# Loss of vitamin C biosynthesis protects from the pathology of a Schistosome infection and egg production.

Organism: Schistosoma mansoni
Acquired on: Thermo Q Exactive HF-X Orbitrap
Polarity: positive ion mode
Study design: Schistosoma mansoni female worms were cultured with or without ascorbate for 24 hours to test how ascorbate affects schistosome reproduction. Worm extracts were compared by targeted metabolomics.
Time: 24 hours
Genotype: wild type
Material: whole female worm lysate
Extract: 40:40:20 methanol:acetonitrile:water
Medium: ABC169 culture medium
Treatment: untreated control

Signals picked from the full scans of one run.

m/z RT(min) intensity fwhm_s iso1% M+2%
95.060 10.17 4.1e6 20 - -
110.071 10.19 9.3e6 15 - -
90.055 10.19 2.8e6 15 - -
118.086 10.28 1.7e7 8 - -
83.060 10.28 4.2e6 5 - -
203.150 10.30 4.4e6 10 6 -
293.097 10.38 4.4e6 16 7 2
118.086 10.40 2.1e7 13 - -
83.060 10.40 4.1e6 7 - -
277.102 10.40 3.2e6 9 7 -
88.076 10.40 3.1e6 112 - -
122.081 10.61 5.0e6 13 - -
156.077 10.63 3.0e7 32 4 -
110.071 10.63 7.2e6 28 3 -
83.060 10.63 4.0e6 18 - -
444.031 10.76 8.4e6 10 7 2
118.086 10.82 1.4e7 15 - -
254.161 10.82 1.2e7 31 6 -
122.081 10.82 5.0e6 9 - -
116.070 10.84 7.7e6 18 - -
189.159 10.84 5.7e6 11 5 -
83.060 10.84 3.6e6 10 - -
133.097 10.86 4.2e6 3 - -
118.086 10.91 1.0e7 8 - -
115.086 10.91 3.2e6 5 - -
133.097 10.95 3.2e7 5 - -
116.070 10.95 2.7e7 5 - -
133.097 11.03 4.3e7 17 3 -
116.070 11.03 3.5e7 5 3 -
115.086 11.03 6.1e6 15 2 -
116.070 11.05 3.5e7 15 3 -
123.055 11.14 4.5e6 44 - -
156.077 11.34 1.6e7 7 - -
116.070 11.34 1.1e7 9 - -
118.086 11.43 1.1e7 9 - -
118.086 11.53 1.1e7 10 - -
523.997 11.57 1.1e7 12 6 2
122.081 11.59 4.5e6 25 - -
118.086 11.64 9.6e6 7 - -
156.077 11.70 2.2e7 20 - -
122.081 11.70 5.9e6 10 2 -
116.070 11.70 5.1e6 24 - -
118.086 11.82 1.3e7 10 - -
123.055 11.86 3.8e6 142 - -
110.071 11.91 4.6e6 32 - -
147.113 11.95 1.7e7 3 - -
130.086 11.95 5.5e6 3 - -
130.086 12.01 2.5e7 7 - -
118.086 12.01 2.0e7 14 2 -
84.081 12.05 4.2e7 5 - -
147.113 12.07 1.9e8 8 3 -
84.081 12.09 5.2e7 5 - -
147.113 12.14 2.0e8 11 6 -
130.086 12.14 8.0e7 15 4 -
84.081 12.14 5.9e7 6 4 -
212.095 12.16 3.3e7 24 4 -
156.076 12.16 2.1e7 25 - -
84.081 12.18 5.0e7 5 5 -
84.081 12.20 4.3e7 7 6 -
175.119 12.28 1.0e7 3 - -
83.060 12.31 2.8e6 31 - -
147.113 12.35 8.6e7 11 - -
175.119 12.39 1.2e8 5 - -
175.119 12.47 2.0e8 5 - -
118.086 12.49 2.1e7 15 - -
175.119 12.56 2.3e8 14 - -
176.122 12.62 1.4e7 23 - -
118.086 12.72 1.4e7 10 - -
156.076 12.83 1.0e7 21 - -
88.076 12.89 2.8e6 67 - -
118.086 12.98 2.2e7 8 - -
156.077 13.06 1.2e7 14 - -
156.077 13.18 1.4e7 7 - -
88.076 13.18 3.1e6 30 - -
122.081 13.29 6.0e6 9 - -
95.060 13.37 3.6e6 9 - -
156.077 13.41 1.4e7 19 - -
122.081 13.41 7.5e6 14 - -
186.034 13.41 5.1e6 59 - -
118.086 13.52 1.6e7 9 - -
95.060 13.52 5.8e6 14 - -
83.060 13.52 2.8e6 23 - -
118.086 13.64 1.6e7 12 - -
156.077 13.64 1.4e7 24 - -
122.081 13.64 8.3e6 22 - -
95.060 13.64 6.1e6 20 - -
112.087 13.64 3.6e6 68 - -
110.071 13.64 3.2e6 56 - -
118.086 13.87 1.2e7 6 - -
118.086 13.93 1.4e7 7 - -
74.096 13.93 2.9e6 6 - -
122.081 14.04 8.9e6 5 - -
74.096 14.04 2.8e6 7 - -
118.086 14.06 1.2e7 7 - -
118.086 14.10 1.6e7 14 - -
95.060 14.10 6.2e6 8 - -
118.086 14.22 1.3e7 7 - -
122.081 14.24 9.6e6 20 2 -
156.077 14.26 1.3e7 19 - -
88.076 14.26 3.3e6 57 - -
118.086 14.27 1.7e7 6 - -
112.087 14.27 4.1e6 21 3 -
74.096 14.29 2.9e6 19 - -
118.086 14.37 1.6e7 10 - -
95.060 14.37 6.0e6 9 - -
122.081 14.39 9.9e6 8 - -
186.034 14.45 6.9e6 56 - -
